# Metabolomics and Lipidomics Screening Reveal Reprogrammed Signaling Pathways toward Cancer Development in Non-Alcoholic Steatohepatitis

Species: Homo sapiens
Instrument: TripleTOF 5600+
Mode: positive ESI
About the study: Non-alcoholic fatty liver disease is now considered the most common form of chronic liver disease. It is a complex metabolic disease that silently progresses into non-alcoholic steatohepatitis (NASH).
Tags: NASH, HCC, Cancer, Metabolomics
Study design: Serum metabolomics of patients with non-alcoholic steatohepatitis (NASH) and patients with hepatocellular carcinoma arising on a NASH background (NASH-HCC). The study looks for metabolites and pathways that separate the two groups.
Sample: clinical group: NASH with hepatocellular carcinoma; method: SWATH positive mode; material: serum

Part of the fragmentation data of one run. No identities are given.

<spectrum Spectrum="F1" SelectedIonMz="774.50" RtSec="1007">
<m_z>554.2141 558.2919 559.3000 614.1747 616.1795 617.1732 618.1833 750.0417 751.4585 752.0353 752.4653 753.4758 754.4248 757.3244 758.2216 759.2468 760.0812 760.2234 761.2045 761.4294 766.0253 767.3215</m_z>
<RelativeIntensity>0.09 0.34 0.10 0.11 1.00 0.42 0.10 0.09 0.20 0.10 0.12 0.12 0.09 0.09 0.16 0.18 0.10 0.11 0.08 0.10 0.08 0.11</RelativeIntensity>
</spectrum>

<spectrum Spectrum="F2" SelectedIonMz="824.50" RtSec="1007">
<m_z>499.2288 542.3212 554.2081 558.2925 559.3023 610.1480 616.1790 617.1812 618.1866 654.1296 655.1747 672.1335 750.0605 751.0425 766.0248 768.0143 776.0469 808.0085 814.5272 817.4815 818.5698 819.9904</m_z>
<RelativeIntensity>0.12 0.12 0.11 0.47 0.12 0.11 1.00 0.37 0.11 0.35 0.13 0.10 0.12 0.13 0.19 0.13 0.13 0.16 0.11 0.10 0.11 0.10</RelativeIntensity>
</spectrum>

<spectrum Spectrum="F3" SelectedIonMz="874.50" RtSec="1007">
<m_z>478.2901 538.2411 542.3170 543.3170 554.2017 558.2885 559.2957 560.2990 616.1706 617.1718 618.1800 750.0404 851.2672 854.2663 855.4926 856.2131 857.4241 858.4446 858.5695 859.4540 862.4969 868.3447</m_z>
<RelativeIntensity>0.07 0.09 0.42 0.09 0.09 0.70 0.25 0.08 1.00 0.38 0.11 0.08 0.08 0.07 0.07 0.07 0.07 0.10 0.08 0.08 0.09 0.10</RelativeIntensity>
</spectrum>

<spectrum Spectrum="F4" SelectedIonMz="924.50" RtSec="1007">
<m_z>542.3251 543.3226 554.2021 558.2955 559.3004 560.2942 614.1824 616.1758 617.1791 618.1829 654.1339 655.1319 904.4164 905.4308 907.4597 908.4366 908.5013 909.4755 911.3884 913.9985 914.4848 914.9188</m_z>
<RelativeIntensity>0.13 0.04 0.05 0.33 0.08 0.05 0.04 1.00 0.41 0.13 0.05 0.05 0.07 0.06 0.05 0.06 0.05 0.04 0.04 0.04 0.04 0.04</RelativeIntensity>
</spectrum>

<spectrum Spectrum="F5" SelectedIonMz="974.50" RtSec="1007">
<m_z>478.2886 520.3405 521.3417 542.3189 558.2985 559.3057 616.1798 617.1743 654.1282 655.1362 656.1498 766.0247 955.5723 956.5590 959.4641 960.1743 964.3538 965.3687 966.3466 967.3516 968.3762 972.5971</m_z>
<RelativeIntensity>0.23 0.56 0.22 0.20 0.79 0.30 1.00 0.57 0.54 0.26 0.16 0.16 0.23 0.25 0.16 0.18 0.47 0.25 0.78 0.43 0.21 0.21</RelativeIntensity>
</spectrum>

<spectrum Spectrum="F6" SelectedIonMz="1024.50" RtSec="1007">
<m_z>520.3380 521.3407 542.3253 554.2082 558.2991 559.2933 560.3115 614.1881 616.1793 617.1812 618.1819 654.1411 1001.1708 1004.3088 1004.5815 1008.4749 1009.4725 1012.5716 1019.5866 1020.2938 1021.6209 1022.5939</m_z>
<RelativeIntensity>0.46 0.12 0.17 0.09 0.91 0.24 0.10 0.10 1.00 0.44 0.15 0.13 0.10 0.19 0.14 0.18 0.15 0.13 0.15 0.12 0.14 0.10</RelativeIntensity>
</spectrum>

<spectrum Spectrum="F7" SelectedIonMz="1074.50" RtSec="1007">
<m_z>542.3290 554.2137 558.2979 559.2972 578.1997 614.1777 615.1968 616.1760 617.1820 618.1870 1053.4446 1056.5663 1057.5353 1058.5601 1061.6521 1062.6460 1063.6531 1064.4810 1064.6791 1065.4900 1070.4125 1071.4995</m_z>
<RelativeIntensity>0.08 0.06 0.55 0.11 0.06 0.08 0.08 1.00 0.51 0.13 0.08 0.08 0.07 0.07 0.18 0.18 0.09 0.06 0.08 0.07 0.06 0.10</RelativeIntensity>
</spectrum>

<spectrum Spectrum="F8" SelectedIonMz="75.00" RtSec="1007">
<m_z>50.0109 53.0024 53.0373 54.0004 55.0442 58.0274 58.0667 58.8685 59.0493 60.0502 60.0799 61.0275 61.0411 63.9981 65.0355 69.0440 70.0636 72.0809</m_z>
<RelativeIntensity>0.03 0.18 0.07 0.03 0.05 0.02 0.10 0.05 1.00 0.10 0.13 0.11 0.04 0.02 0.05 0.20 0.08 0.08</RelativeIntensity>
</spectrum>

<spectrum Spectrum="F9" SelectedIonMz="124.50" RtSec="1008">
<m_z>55.0532 58.0643 59.0481 59.0720 61.0292 65.0373 70.0642 72.0789 73.0623 77.0351 79.0525 81.0703 91.0528 93.0552 95.0454 107.0739 108.0810 115.0551 118.0847 120.0780 121.0279 122.0958</m_z>
<RelativeIntensity>0.08 0.52 0.39 0.28 0.09 0.17 0.12 0.22 0.33 0.13 0.08 0.09 0.12 0.09 0.07 0.13 0.14 0.16 1.00 0.11 0.25 0.22</RelativeIntensity>
</spectrum>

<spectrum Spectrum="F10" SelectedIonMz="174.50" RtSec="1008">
<m_z>59.0478 73.0642 77.0389 79.0529 81.0704 105.0687 107.0496 115.0561 117.0600 133.0650 135.0438 135.1013 147.0999 149.0220 157.0879 158.0936 158.1522 160.0945 162.1139 163.0397 165.0752 170.0959</m_z>
<RelativeIntensity>0.23 0.48 0.20 0.22 0.21 0.19 0.21 0.19 0.25 0.23 0.51 0.35 0.21 1.00 0.28 0.25 0.91 0.21 0.38 0.43 0.29 0.30</RelativeIntensity>
</spectrum>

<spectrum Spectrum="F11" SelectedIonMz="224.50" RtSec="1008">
<m_z>69.0702 73.0654 91.0550 93.0705 107.0844 129.0683 145.0989 149.0229 158.0269 159.0645 165.0532 177.0560 177.1289 205.1579 206.1589 207.1753 209.1553 214.0963 217.1085 219.1743 220.1841 222.1120</m_z>
<RelativeIntensity>0.14 0.16 0.24 0.17 0.14 0.18 0.17 0.64 0.16 0.32 0.21 0.17 0.16 1.00 0.17 0.22 0.18 0.21 0.22 0.17 0.37 0.14</RelativeIntensity>
</spectrum>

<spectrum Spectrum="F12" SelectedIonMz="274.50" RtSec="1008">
<m_z>57.0706 121.0306 149.0233 150.0250 181.0499 205.0875 251.1957 256.3018 270.3169 271.3215</m_z>
<RelativeIntensity>0.03 0.03 1.00 0.11 0.03 0.07 0.02 0.08 0.22 0.04</RelativeIntensity>
</spectrum>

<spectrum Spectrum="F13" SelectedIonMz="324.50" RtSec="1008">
<m_z>79.0548 81.0699 109.0647 125.0601 135.0424 137.0598 149.0583 153.0548 181.0503 182.0546 199.0615 255.1243 256.1270 265.2152 275.2023 285.2063 295.2256 304.2994 311.1884 312.3279 314.3456 320.2986</m_z>
<RelativeIntensity>0.03 0.04 0.21 0.03 0.03 0.06 0.03 0.17 1.00 0.13 0.19 0.52 0.11 0.04 0.03 0.04 0.04 0.04 0.12 0.03 0.03 0.03</RelativeIntensity>
</spectrum>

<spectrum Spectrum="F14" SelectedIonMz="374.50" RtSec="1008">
<m_z>59.0481 85.0275 115.1087 135.1148 149.0219 173.1534 206.1557 231.1933 333.2126 351.1795 352.1796 353.1908 357.2783 358.2809 365.2898 366.2965 367.1524 367.2806 368.1550 369.1484 371.2377 372.3118</m_z>
<RelativeIntensity>0.11 0.10 0.05 0.05 0.21 0.15 0.07 0.06 0.06 0.61 0.15 0.06 0.12 0.05 0.42 0.10 1.00 0.08 0.31 0.16 0.06 0.66</RelativeIntensity>
</spectrum>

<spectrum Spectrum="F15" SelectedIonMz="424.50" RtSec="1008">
<m_z>135.1158 185.1210 339.2702 355.2609 357.2809 358.2812 359.2805 369.2800 373.2758 375.2927 387.2892 389.2801 401.2657 403.2473 404.2523 405.1070 408.3101 410.3284 411.3368 413.2549 415.1521 415.2820</m_z>
<RelativeIntensity>0.06 0.07 0.10 0.10 1.00 0.32 0.08 0.08 0.06 0.11 0.05 0.07 0.05 0.40 0.10 0.08 0.06 0.23 0.05 0.06 0.06 0.09</RelativeIntensity>
</spectrum>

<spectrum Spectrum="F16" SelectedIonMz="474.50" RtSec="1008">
<m_z>135.1184 147.0648 184.0731 195.1383 263.2367 306.2782 337.2745 338.2767 339.2759 341.0178 417.2408 429.0906 430.0928 431.0850 445.1215 447.1172 451.2198 457.2332 460.2841 461.2879 465.3422 466.2957</m_z>
<RelativeIntensity>0.04 0.06 0.08 0.04 0.04 0.08 1.00 0.25 0.04 0.12 0.04 0.08 0.05 0.04 0.13 0.04 0.04 0.09 0.39 0.15 0.12 0.04</RelativeIntensity>
</spectrum>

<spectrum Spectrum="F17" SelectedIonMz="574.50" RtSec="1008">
<m_z>86.0962 104.1053 184.0717 313.2703 499.2191 500.2234 501.2191 520.3364 550.3234 554.2009 555.2029 555.2894 558.2919 559.2967 560.2946 561.2978 564.2431 568.3388 569.3405 570.3480</m_z>
<RelativeIntensity>0.02 0.16 0.08 0.04 0.48 0.17 0.07 0.07 0.02 0.04 0.03 0.03 1.00 0.55 0.31 0.08 0.03 0.27 0.12 0.03</RelativeIntensity>
</spectrum>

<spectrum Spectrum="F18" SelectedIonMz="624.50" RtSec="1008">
<m_z>557.1608 558.1640 558.2923 610.1829 614.1810 615.1850 616.1727 617.1782 618.1822 619.1848</m_z>
<RelativeIntensity>0.08 0.05 0.03 0.03 0.13 0.05 1.00 0.76 0.31 0.03</RelativeIntensity>
</spectrum>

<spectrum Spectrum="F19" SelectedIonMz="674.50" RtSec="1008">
<m_z>557.1589 558.2897 610.1428 611.1407 614.1816 615.1813 616.1767 617.1805 618.1829 619.1777 638.1602 639.1624 654.1329 655.1362 656.1595 661.1758 672.1450</m_z>
<RelativeIntensity>0.03 0.02 0.07 0.02 0.07 0.04 1.00 0.59 0.10 0.02 0.05 0.02 0.21 0.08 0.02 0.03 0.06</RelativeIntensity>
</spectrum>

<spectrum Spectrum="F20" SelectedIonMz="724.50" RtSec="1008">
<m_z>538.1129 558.2957 559.2990 610.1383 611.1458 612.1423 616.1757 617.1830 654.1313 655.1379 656.1368 657.1280 672.1435 673.1432 674.1539 676.1108 692.0961 700.1451 701.1445 702.1395 707.4321 722.1127</m_z>
<RelativeIntensity>0.09 0.25 0.08 0.09 0.31 0.18 0.67 0.33 0.29 1.00 0.48 0.13 0.08 0.25 0.10 0.08 0.12 0.08 0.58 0.29 0.12 0.09</RelativeIntensity>
</spectrum>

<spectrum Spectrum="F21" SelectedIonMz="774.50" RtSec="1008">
<m_z>367.1513 499.2226 558.2975 559.3052 616.1768 617.1807 618.1809 750.0499 751.4747 752.4729 754.4301 757.3987 758.2248 759.2249 760.0840 760.2176 764.5214 765.3818 766.1233 767.3195 768.3129 770.5215</m_z>
<RelativeIntensity>0.09 0.09 0.49 0.18 1.00 0.39 0.10 0.11 0.15 0.15 0.10 0.07 0.15 0.14 0.11 0.16 0.08 0.09 0.07 0.10 0.09 0.11</RelativeIntensity>
</spectrum>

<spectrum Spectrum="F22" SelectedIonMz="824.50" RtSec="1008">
<m_z>499.2183 520.3437 542.3185 558.2914 559.2982 560.2923 578.1985 610.1346 616.1726 617.1743 618.1772 638.1623 654.1235 655.1419 750.0455 766.0237 767.0245 768.0174 776.0638 813.3736 818.5803 822.3143</m_z>
<RelativeIntensity>0.12 0.11 0.22 0.80 0.23 0.12 0.14 0.14 1.00 0.40 0.12 0.14 0.32 0.14 0.13 0.14 0.11 0.15 0.18 0.10 0.13 0.11</RelativeIntensity>
</spectrum>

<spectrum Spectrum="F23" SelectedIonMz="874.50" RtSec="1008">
<m_z>483.2471 499.2253 520.3412 542.3248 543.3234 544.3293 554.2092 558.2946 559.3055 560.2968 578.2015 614.1811 616.1777 617.1815 618.1766 752.0560 852.5492 858.5724 862.4979 868.4890 869.4982 870.4995</m_z>
<RelativeIntensity>0.05 0.10 0.06 0.55 0.16 0.05 0.05 1.00 0.31 0.15 0.06 0.06 0.64 0.29 0.07 0.06 0.05 0.06 0.06 0.07 0.06 0.08</RelativeIntensity>
</spectrum>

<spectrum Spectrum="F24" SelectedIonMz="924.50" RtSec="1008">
<m_z>499.2232 520.3343 542.3192 543.3178 558.2910 559.3007 560.2900 582.2825 606.2945 614.1777 616.1771 617.1809 618.1774 654.1270 903.4825 906.2593 908.2316 908.4564 910.4913 915.4819 916.4436 920.4970</m_z>
<RelativeIntensity>0.09 0.12 0.19 0.04 0.67 0.24 0.06 0.05 0.05 0.10 1.00 0.47 0.07 0.08 0.04 0.05 0.04 0.12 0.08 0.07 0.06 0.06</RelativeIntensity>
</spectrum>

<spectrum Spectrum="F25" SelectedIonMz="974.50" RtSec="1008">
<m_z>478.2936 499.2242 502.2840 520.3376 521.3443 542.3257 554.2060 558.2964 559.2971 560.2908 610.1384 616.1743 617.1775 654.1313 655.1269 672.1500 955.5680 964.3365 965.3255 966.3449 967.3655 972.5576</m_z>
<RelativeIntensity>0.18 0.09 0.07 0.54 0.18 0.23 0.10 1.00 0.39 0.16 0.08 0.74 0.39 0.33 0.10 0.07 0.13 0.19 0.14 0.25 0.19 0.08</RelativeIntensity>
</spectrum>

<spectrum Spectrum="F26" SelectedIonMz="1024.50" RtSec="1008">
<m_z>499.2231 502.3122 520.3383 521.3393 542.3171 558.2951 559.2952 560.2988 616.1695 617.1730 618.1817 1000.6535 1003.5854 1004.3144 1005.3347 1005.5872 1006.4977 1008.4656 1009.4420 1010.4251 1021.5448 1021.6255</m_z>
<RelativeIntensity>0.09 0.10 0.74 0.22 0.33 1.00 0.27 0.19 0.83 0.39 0.11 0.09 0.14 0.18 0.13 0.09 0.10 0.10 0.10 0.12 0.10 0.15</RelativeIntensity>
</spectrum>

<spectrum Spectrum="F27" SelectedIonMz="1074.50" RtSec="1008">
<m_z>520.3369 542.3193 543.3206 558.2933 559.3014 560.2921 616.1788 617.1768 618.1785 1051.5269 1052.3647 1056.0024 1057.5599 1058.5580 1059.5732 1061.6476 1062.6383 1063.6478 1064.3745 1064.7178 1067.5736 1072.3673</m_z>
<RelativeIntensity>0.09 0.13 0.08 1.00 0.34 0.08 0.82 0.37 0.08 0.08 0.10 0.08 0.12 0.10 0.19 0.58 0.24 0.13 0.08 0.07 0.09 0.07</RelativeIntensity>
</spectrum>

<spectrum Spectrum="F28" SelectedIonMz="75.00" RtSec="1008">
<m_z>50.0163 51.0209 53.0027 53.0367 56.0500 58.0295 59.0498 60.0521 60.0788 61.0371 65.0372 69.0437 70.0669 72.0450 72.0796</m_z>
<RelativeIntensity>0.02 0.08 0.10 0.07 0.08 0.04 1.00 0.09 0.04 0.11 0.08 0.18 0.07 0.05 0.07</RelativeIntensity>
</spectrum>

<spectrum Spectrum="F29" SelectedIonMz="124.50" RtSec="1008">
<m_z>55.0528 58.0639 59.0476 59.0709 65.0370 67.0534 72.0797 73.0642 77.0366 79.0525 80.0491 81.0689 91.0515 93.0554 100.0732 107.0691 108.0797 109.0124 118.0844 119.0393 119.0864 121.0309</m_z>
<RelativeIntensity>0.11 1.00 0.46 0.16 0.44 0.10 0.15 0.31 0.28 0.12 0.12 0.18 0.14 0.21 0.13 0.16 0.10 0.11 0.80 0.19 0.10 0.12</RelativeIntensity>
</spectrum>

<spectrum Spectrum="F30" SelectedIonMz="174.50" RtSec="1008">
<m_z>55.0546 59.0490 73.0657 91.0537 93.0675 107.0853 117.0625 120.0846 121.0288 133.0634 135.0461 135.1038 149.0244 150.0285 151.1127 155.1036 158.0975 158.1544 162.1126 163.0397 163.1243 164.1453</m_z>
<RelativeIntensity>0.24 0.17 0.38 0.19 0.26 0.20 0.18 0.18 0.19 0.21 0.40 0.41 0.73 0.20 0.26 0.17 0.30 1.00 0.35 0.29 0.21 0.19</RelativeIntensity>
</spectrum>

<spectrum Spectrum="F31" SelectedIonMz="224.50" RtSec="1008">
<m_z>57.0701 77.0381 91.0560 111.1174 133.1010 145.1027 147.1167 149.0249 159.0649 165.0545 173.0787 177.0567 183.1096 195.1363 205.1573 206.1647 207.1678 214.0910 217.1065 219.1752 220.1835 222.1183</m_z>
<RelativeIntensity>0.18 0.23 0.16 0.15 0.19 0.19 0.15 1.00 0.31 0.31 0.20 0.17 0.18 0.15 0.61 0.19 0.17 0.16 0.19 0.31 0.28 0.21</RelativeIntensity>
</spectrum>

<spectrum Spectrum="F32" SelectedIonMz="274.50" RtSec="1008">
<m_z>57.0701 121.0282 149.0236 150.0262 201.0476 205.0842 239.1452 256.2993 266.1696 270.3150 271.3188</m_z>
<RelativeIntensity>0.03 0.03 1.00 0.12 0.03 0.07 0.02 0.05 0.02 0.18 0.02</RelativeIntensity>
</spectrum>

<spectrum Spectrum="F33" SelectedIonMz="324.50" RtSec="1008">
<m_z>81.0701 109.0650 125.0607 135.0441 137.0599 153.0552 181.0493 182.0524 199.0591 200.0634 255.1215 256.1223 275.1997 282.2783 285.2007 293.2083 302.2816 304.2990 307.2452 311.1815 314.3385 317.1123</m_z>
<RelativeIntensity>0.04 0.22 0.04 0.04 0.05 0.17 1.00 0.14 0.24 0.03 0.51 0.12 0.03 0.04 0.04 0.03 0.03 0.05 0.04 0.14 0.03 0.04</RelativeIntensity>
</spectrum>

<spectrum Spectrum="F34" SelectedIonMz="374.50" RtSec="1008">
<m_z>59.0479 85.0274 115.1113 149.0226 173.1534 206.1545 257.0772 327.2501 351.1797 352.1803 355.0880 356.0740 357.2805 358.2848 365.2903 366.2986 367.1523 368.1566 369.1521 371.1058 371.2382 372.3109</m_z>
<RelativeIntensity>0.14 0.08 0.06 0.19 0.11 0.06 0.05 0.05 0.39 0.10 0.13 0.06 0.16 0.08 0.38 0.12 1.00 0.29 0.18 0.05 0.06 0.42</RelativeIntensity>
</spectrum>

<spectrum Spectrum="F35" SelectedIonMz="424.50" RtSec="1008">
<m_z>147.0790 149.0235 185.1203 247.1704 339.2634 341.0153 355.2635 357.2786 358.2823 359.2878 369.2781 373.2756 375.2883 387.2886 403.2449 404.2500 405.1125 405.2447 410.3251 411.3249 415.2757 422.3312</m_z>
<RelativeIntensity>0.07 0.09 0.07 0.07 0.10 0.08 0.14 1.00 0.27 0.07 0.18 0.10 0.11 0.12 0.52 0.11 0.13 0.11 0.40 0.15 0.08 0.07</RelativeIntensity>
</spectrum>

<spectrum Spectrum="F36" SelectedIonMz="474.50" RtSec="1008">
<m_z>147.0648 157.1214 184.0717 207.0312 263.2354 295.1015 306.2774 337.2736 338.2752 341.0143 369.1243 429.0881 430.0887 431.0836 445.1170 446.1215 453.2158 457.2342 460.2815 461.2827 465.3421 466.3020</m_z>
<RelativeIntensity>0.06 0.06 0.12 0.06 0.08 0.05 0.09 1.00 0.30 0.17 0.05 0.14 0.06 0.05 0.16 0.08 0.05 0.08 0.44 0.17 0.13 0.10</RelativeIntensity>
</spectrum>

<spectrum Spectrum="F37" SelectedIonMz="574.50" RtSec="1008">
<m_z>86.0949 104.1052 184.0726 313.2728 466.2909 499.2200 500.2226 501.2242 502.2258 520.3397 521.3381 550.3287 554.1990 558.2915 559.2963 560.2933 561.2934 562.3049 564.2471 568.3368 569.3401 570.3414</m_z>
<RelativeIntensity>0.03 0.20 0.10 0.03 0.02 0.54 0.27 0.11 0.02 0.11 0.04 0.03 0.03 1.00 0.67 0.45 0.10 0.03 0.02 0.32 0.13 0.03</RelativeIntensity>
</spectrum>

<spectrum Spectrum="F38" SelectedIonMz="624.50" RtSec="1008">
<m_z>557.1641 558.1672 558.2986 606.3008 610.1833 614.1838 615.1871 616.1760 617.1814 618.1847 619.1844</m_z>
<RelativeIntensity>0.09 0.07 0.05 0.02 0.02 0.12 0.05 1.00 0.75 0.22 0.04</RelativeIntensity>
</spectrum>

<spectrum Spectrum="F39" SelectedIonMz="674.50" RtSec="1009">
<m_z>557.1621 558.2957 610.1438 611.1437 614.1838 615.1834 616.1772 617.1810 618.1823 619.1788 638.1603 639.1603 654.1340 655.1367 661.1775 672.1448</m_z>
<RelativeIntensity>0.02 0.02 0.06 0.03 0.06 0.04 1.00 0.58 0.12 0.02 0.05 0.02 0.21 0.07 0.02 0.06</RelativeIntensity>
</spectrum>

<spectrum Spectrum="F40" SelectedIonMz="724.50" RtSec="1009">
<m_z>558.2954 610.1457 611.1421 612.1466 616.1781 617.1771 648.1057 654.1263 655.1363 656.1365 657.1366 672.1437 673.1414 674.1490 676.1105 692.0907 700.1335 701.1406 702.1360 703.1426 707.4323 722.1230</m_z>
<RelativeIntensity>0.45 0.12 0.37 0.17 0.75 0.38 0.11 0.30 1.00 0.58 0.10 0.11 0.28 0.19 0.11 0.12 0.14 0.64 0.41 0.11 0.13 0.15</RelativeIntensity>
</spectrum>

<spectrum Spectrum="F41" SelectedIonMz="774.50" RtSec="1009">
<m_z>499.2152 542.3210 558.2906 559.2910 560.2965 614.1752 616.1729 617.1737 618.1903 750.0350 751.4543 754.4781 756.4197 758.2239 759.2250 760.2222 761.0782 761.2063 762.0725 764.3455 770.5065 772.4177</m_z>
<RelativeIntensity>0.15 0.13 0.79 0.32 0.12 0.09 1.00 0.46 0.08 0.13 0.16 0.09 0.08 0.19 0.20 0.16 0.08 0.09 0.07 0.07 0.07 0.09</RelativeIntensity>
</spectrum>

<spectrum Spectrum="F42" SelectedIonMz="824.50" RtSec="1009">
<m_z>499.2183 520.3357 542.3179 543.3222 558.2919 559.2916 560.2944 616.1749 617.1843 618.1973 654.1309 655.1297 751.0360 766.0229 768.0181 776.0541 778.0629 806.4622 814.5412 817.4822 818.5872 820.4697</m_z>
<RelativeIntensity>0.15 0.16 0.33 0.10 1.00 0.34 0.15 0.70 0.36 0.13 0.29 0.10 0.07 0.18 0.09 0.15 0.10 0.07 0.09 0.12 0.12 0.08</RelativeIntensity>
</spectrum>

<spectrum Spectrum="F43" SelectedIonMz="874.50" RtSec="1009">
<m_z>478.2926 483.2540 499.2282 500.2351 502.3105 520.3403 542.3225 543.3273 558.2963 559.2985 560.3004 561.2978 614.1801 616.1812 617.1761 855.9905 858.5514 859.4871 865.4619 868.4713 870.4858 871.3646</m_z>
<RelativeIntensity>0.05 0.03 0.06 0.02 0.03 0.04 0.45 0.14 1.00 0.32 0.14 0.03 0.03 0.35 0.16 0.03 0.03 0.04 0.03 0.02 0.05 0.02</RelativeIntensity>
</spectrum>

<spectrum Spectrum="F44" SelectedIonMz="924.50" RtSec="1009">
<m_z>499.2232 542.3214 543.3223 554.2000 558.2962 559.2983 560.2993 614.1920 616.1786 617.1777 618.1846 654.1339 901.3746 903.4335 907.2736 908.2712 908.4910 909.4566 911.2322 916.5043 919.4616 921.4876</m_z>
<RelativeIntensity>0.08 0.23 0.08 0.05 1.00 0.37 0.10 0.06 0.91 0.33 0.09 0.10 0.05 0.05 0.05 0.05 0.12 0.11 0.05 0.05 0.08 0.06</RelativeIntensity>
</spectrum>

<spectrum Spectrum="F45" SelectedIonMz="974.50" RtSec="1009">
<m_z>478.2926 502.2987 520.3373 521.3403 542.3172 558.2946 559.2979 560.2984 616.1749 617.1808 638.1552 654.1351 655.1241 952.3176 953.8901 955.5397 962.3387 964.3530 965.3386 966.3472 967.3455 969.3943</m_z>
<RelativeIntensity>0.14 0.09 0.63 0.10 0.24 1.00 0.37 0.14 0.43 0.16 0.08 0.20 0.16 0.10 0.09 0.10 0.15 0.17 0.11 0.25 0.19 0.08</RelativeIntensity>
</spectrum>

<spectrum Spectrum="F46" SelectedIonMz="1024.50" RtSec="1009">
<m_z>520.3350 521.3408 542.3193 543.3282 558.2941 559.2977 560.2872 616.1735 617.1736 1003.5526 1005.5834 1006.4924 1006.6486 1008.4675 1009.4705 1011.5737 1019.6149 1020.2870 1021.2979 1021.6208 1022.2647 1022.6200</m_z>
<RelativeIntensity>0.83 0.23 0.31 0.09 1.00 0.30 0.13 0.48 0.21 0.07 0.07 0.10 0.07 0.11 0.07 0.07 0.12 0.09 0.06 0.19 0.07 0.06</RelativeIntensity>
</spectrum>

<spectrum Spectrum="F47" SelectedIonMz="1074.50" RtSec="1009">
<m_z>499.2254 542.3209 543.3201 558.2936 559.2963 560.2947 561.3030 614.1882 616.1776 617.1785 618.1788 1054.6003 1057.5614 1058.6063 1059.5898 1060.5786 1061.6462 1062.6538 1063.6641 1064.6726 1065.5031 1067.5427</m_z>
<RelativeIntensity>0.10 0.29 0.07 1.00 0.46 0.19 0.06 0.07 0.61 0.30 0.06 0.06 0.10 0.10 0.16 0.07 0.58 0.39 0.23 0.10 0.06 0.06</RelativeIntensity>
</spectrum>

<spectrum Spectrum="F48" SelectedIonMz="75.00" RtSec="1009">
<m_z>51.0232 53.0026 53.0373 55.0496 56.0493 58.0645 59.0482 60.0481 60.0784 61.0268 61.0380 65.0349 69.0424 70.0646 72.0791</m_z>
<RelativeIntensity>0.03 0.21 0.08 0.05 0.03 0.09 1.00 0.12 0.04 0.05 0.16 0.05 0.30 0.10 0.08</RelativeIntensity>
</spectrum>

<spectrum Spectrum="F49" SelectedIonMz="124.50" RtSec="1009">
<m_z>56.0496 58.0644 59.0481 59.0705 65.0387 72.0798 73.0647 77.0396 79.0547 91.0529 93.0584 100.0738 103.0535 107.0730 108.0785 109.0126 109.0731 114.0886 115.0539 118.0861 119.0860 121.0281</m_z>
<RelativeIntensity>0.10 0.79 0.71 0.25 0.29 0.14 0.40 0.22 0.10 0.20 0.15 0.13 0.18 0.13 0.17 0.12 0.11 0.12 0.11 1.00 0.16 0.22</RelativeIntensity>
</spectrum>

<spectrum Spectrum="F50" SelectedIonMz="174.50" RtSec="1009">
<m_z>67.0539 73.0648 77.0398 91.0550 105.0708 121.0302 123.1208 129.0647 133.0645 135.0463 135.1009 142.9931 143.0786 149.0233 156.0790 158.1557 159.0741 162.1170 163.0417 163.1200 165.0830 172.1010</m_z>
<RelativeIntensity>0.16 0.20 0.19 0.17 0.28 0.21 0.17 0.16 0.27 0.41 0.30 0.16 0.18 0.59 0.29 1.00 0.22 0.23 0.53 0.26 0.29 0.25</RelativeIntensity>
</spectrum>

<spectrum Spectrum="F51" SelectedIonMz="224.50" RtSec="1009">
<m_z>69.0696 73.0654 91.0548 93.0691 95.0860 119.0850 133.1011 141.0021 145.1007 149.0223 159.0655 165.0551 173.0850 177.0564 177.1231 205.1587 207.1611 208.1273 217.1066 217.1620 220.1822 222.1112</m_z>
<RelativeIntensity>0.26 0.17 0.30 0.39 0.17 0.18 0.23 0.17 0.23 1.00 0.26 0.28 0.17 0.21 0.20 0.74 0.20 0.17 0.42 0.17 0.28 0.16</RelativeIntensity>
</spectrum>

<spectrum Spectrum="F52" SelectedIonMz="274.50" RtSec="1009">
<m_z>57.0685 121.0262 149.0219 150.0251 181.0467 201.0489 205.0855 253.2676 256.3005 270.3122 271.3185</m_z>
<RelativeIntensity>0.03 0.04 1.00 0.16 0.03 0.02 0.06 0.02 0.08 0.20 0.04</RelativeIntensity>
</spectrum>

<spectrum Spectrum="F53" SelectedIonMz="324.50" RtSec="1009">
<m_z>81.0701 109.0652 125.0596 135.0444 137.0592 153.0558 165.0930 181.0494 182.0540 199.0610 255.1229 256.1240 293.2111 295.2244 301.1799 302.2866 304.3000 311.1819 312.3253 314.3401 320.2958 321.1306</m_z>
<RelativeIntensity>0.05 0.22 0.05 0.04 0.08 0.19 0.07 1.00 0.16 0.19 0.46 0.10 0.03 0.04 0.03 0.03 0.04 0.14 0.04 0.06 0.03 0.03</RelativeIntensity>
</spectrum>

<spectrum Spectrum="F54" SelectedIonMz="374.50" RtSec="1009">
<m_z>59.0485 85.0274 115.1103 117.0902 129.0534 149.0217 173.1520 206.1526 266.9984 331.2494 333.2072 351.1758 352.1825 355.2506 357.2787 358.2788 365.2875 366.2899 367.1496 368.1530 369.1499 372.3079</m_z>
<RelativeIntensity>0.13 0.06 0.07 0.06 0.06 0.24 0.19 0.08 0.06 0.06 0.06 0.39 0.14 0.06 0.20 0.07 0.52 0.18 1.00 0.35 0.21 0.53</RelativeIntensity>
</spectrum>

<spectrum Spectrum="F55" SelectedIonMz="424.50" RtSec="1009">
<m_z>185.1154 207.0353 275.2000 355.2636 357.2776 358.2796 369.2765 375.2849 387.2948 389.2825 393.2962 403.2443 404.2501 405.1136 405.2473 408.3100 410.3333 413.2596 415.2762 420.3063 421.2128 422.3288</m_z>
<RelativeIntensity>0.09 0.07 0.08 0.15 1.00 0.31 0.15 0.13 0.10 0.11 0.08 0.62 0.15 0.10 0.08 0.17 0.14 0.11 0.13 0.09 0.07 0.14</RelativeIntensity>
</spectrum>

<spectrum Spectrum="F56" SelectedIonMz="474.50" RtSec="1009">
<m_z>147.0639 157.1203 184.0724 207.0312 221.0824 263.2366 306.2774 337.2737 338.2774 341.0159 342.0200 429.0870 445.1173 446.1211 447.1180 457.2368 460.2794 461.2871 465.3358 466.3012 467.3166 468.2214</m_z>
<RelativeIntensity>0.06 0.05 0.09 0.05 0.05 0.05 0.08 1.00 0.29 0.17 0.05 0.11 0.12 0.05 0.06 0.07 0.39 0.19 0.12 0.12 0.04 0.05</RelativeIntensity>
</spectrum>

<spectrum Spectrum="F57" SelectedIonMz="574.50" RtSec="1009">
<m_z>86.0948 104.1051 184.0720 313.2719 499.2191 500.2248 501.2205 520.3381 521.3411 550.3253 554.2025 555.2883 556.5245 558.2909 559.2957 560.2925 561.2950 562.2987 564.2413 568.3369 569.3407 570.3384</m_z>
<RelativeIntensity>0.04 0.24 0.11 0.03 0.62 0.23 0.11 0.10 0.03 0.04 0.03 0.02 0.02 1.00 0.71 0.42 0.14 0.04 0.03 0.35 0.14 0.04</RelativeIntensity>
</spectrum>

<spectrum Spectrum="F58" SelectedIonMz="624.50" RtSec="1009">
<m_z>557.1635 558.1672 558.2941 606.2939 610.1794 614.1844 615.1838 616.1755 617.1802 618.1845 619.1823</m_z>
<RelativeIntensity>0.09 0.06 0.05 0.03 0.03 0.12 0.06 1.00 0.62 0.17 0.03</RelativeIntensity>
</spectrum>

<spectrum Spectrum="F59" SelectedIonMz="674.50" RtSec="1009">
<m_z>557.1593 558.2935 610.1402 614.1816 615.1794 616.1760 617.1795 618.1788 638.1641 639.1596 652.1418 654.1321 655.1368 661.1720 672.1439</m_z>
<RelativeIntensity>0.03 0.03 0.06 0.07 0.04 1.00 0.76 0.22 0.05 0.02 0.03 0.19 0.08 0.03 0.05</RelativeIntensity>
</spectrum>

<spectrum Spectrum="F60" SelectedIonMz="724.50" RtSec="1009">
<m_z>499.2258 558.2945 559.3008 610.1427 611.1445 612.1528 616.1722 617.1727 618.1741 648.0920 654.1360 655.1326 656.1331 657.1349 673.1417 674.1363 676.1156 700.1430 701.1376 702.1405 703.1438 722.1171</m_z>
<RelativeIntensity>0.09 0.42 0.12 0.13 0.33 0.09 0.59 0.23 0.08 0.08 0.32 1.00 0.48 0.15 0.24 0.15 0.08 0.11 0.60 0.33 0.11 0.18</RelativeIntensity>
</spectrum>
